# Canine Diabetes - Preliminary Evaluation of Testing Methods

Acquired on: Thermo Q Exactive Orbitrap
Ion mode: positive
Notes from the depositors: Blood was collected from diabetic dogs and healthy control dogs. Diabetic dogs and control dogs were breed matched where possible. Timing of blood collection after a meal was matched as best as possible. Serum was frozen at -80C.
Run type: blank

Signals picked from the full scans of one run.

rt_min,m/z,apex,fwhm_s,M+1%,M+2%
14.73,228.231,3.3e5,3,15,-
14.73,380.336,4.3e5,2,27,-
14.73,385.291,2.1e5,2,26,-
14.73,257.302,7.7e4,6,-,-
14.74,92.503,2.7e5,2,-,-
14.74,89.008,5.7e5,2,-,-
14.74,855.203,8.3e4,14,-,-
14.75,355.281,5.7e5,18,-,-
14.75,256.299,3.6e5,9,-,-
14.75,92.006,1.1e5,2,-,-
14.75,114.518,8.5e4,2,-,-
14.75,443.333,3.7e5,6,-,-
14.75,852.249,1.3e5,23,59,-
14.76,421.351,1.6e5,4,25,-
14.76,134.071,7.8e4,5,-,-
14.77,851.251,1.5e5,22,-,-
14.77,120.055,9.0e4,5,-,-
14.77,374.362,7.0e4,4,-,-
14.77,334.302,7.5e4,7,-,-
14.77,122.071,6.8e4,5,-,-
14.77,70.991,1.9e5,7,-,-
14.77,444.337,1.0e5,4,-,-
14.78,89.008,5.2e5,1,-,-
14.78,570.456,8.6e4,5,39,-
14.78,93.503,9.5e4,3,-,-
14.79,111.053,2.6e5,4,-,-
14.79,286.310,3.5e5,4,22,-
14.80,90.008,1.0e5,2,-,-
14.81,337.313,1.2e5,2,-,-
14.81,341.265,4.6e5,2,18,-
14.81,319.283,2.8e5,2,24,-
14.81,167.055,1.1e5,2,-,-
14.81,271.226,9.4e4,3,-,-
14.81,253.215,8.0e4,5,-,-
14.82,223.063,3.8e5,3,16,12
14.82,297.081,2.7e5,2,23,18
14.82,371.100,2.4e5,2,32,20
14.82,149.045,2.1e5,2,-,-
14.82,84.057,1.2e5,3,-,-
14.82,190.071,3.9e5,2,-,-
14.82,114.518,9.6e4,5,-,-
14.83,850.250,2.0e5,24,-,-
14.83,202.509,6.7e4,2,-,-
14.83,89.008,5.2e5,1,-,-
14.84,102.066,9.3e4,1,-,-
14.84,110.989,3.1e5,12,-,-
14.84,227.015,1.1e5,82,-,-
14.85,377.325,3.7e5,7,-,-
14.85,526.430,1.1e5,6,-,-
14.85,399.307,5.8e5,5,25,-
14.85,367.723,7.7e4,2,-,-
14.85,131.494,7.3e4,14,-,-
14.86,89.008,5.7e5,2,-,-
14.86,81.520,5.7e5,3,-,-
14.86,92.503,3.1e5,9,-,-
14.86,378.329,1.0e5,5,-,-
14.86,93.503,1.0e5,7,-,-
14.86,142.526,6.6e4,9,-,-
14.86,85.076,4.0e5,1,-,-
14.86,92.006,1.3e5,4,-,-
14.86,70.991,1.9e5,3,-,-
14.86,325.936,1.4e5,67,-,-
14.86,87.055,1.0e5,13,-,-
14.86,269.247,6.6e4,2,-,-
14.87,311.255,1.8e5,7,22,-
14.87,289.273,1.1e5,7,-,-
14.87,114.518,8.2e4,4,-,-
14.88,81.520,5.2e5,1,-,-
14.88,92.006,9.8e4,2,-,-
14.89,71.085,2.1e5,1,-,-
14.89,83.040,9.9e4,2,-,-
14.89,102.066,1.0e5,6,-,-
14.89,121.015,7.6e4,4,-,-
14.89,83.080,1.3e5,2,-,-
14.89,85.101,9.8e4,1,-,-
14.89,111.066,7.3e4,2,-,-
14.90,206.140,8.4e4,4,-,-
14.90,202.509,7.1e4,4,-,-
14.90,453.242,6.6e4,3,-,-
14.90,89.008,5.2e5,3,-,-
14.90,110.989,3.1e5,9,-,-
14.90,108.518,2.0e5,36,-,-
14.90,141.127,7.0e4,2,-,-
14.90,304.298,3.3e5,2,21,-
14.90,297.241,2.1e5,3,-,-
14.91,239.236,9.6e4,3,-,-
14.91,85.101,1.3e5,1,-,-
14.91,71.083,1.0e5,2,-,-
14.91,119.089,7.9e4,2,-,-
14.91,81.520,4.4e5,1,-,-
14.91,275.257,2.5e5,2,-,-
14.91,92.006,1.3e5,1,-,-
14.91,111.541,1.1e5,2,-,-
14.92,84.057,2.7e5,6,-,-
14.92,574.575,2.2e5,4,-,-
14.92,81.045,1.6e5,19,-,-
14.92,151.096,1.2e5,18,-,-
14.92,211.146,7.5e4,2,-,-
14.92,111.052,2.8e5,3,-,-
14.92,235.168,7.3e4,2,-,-
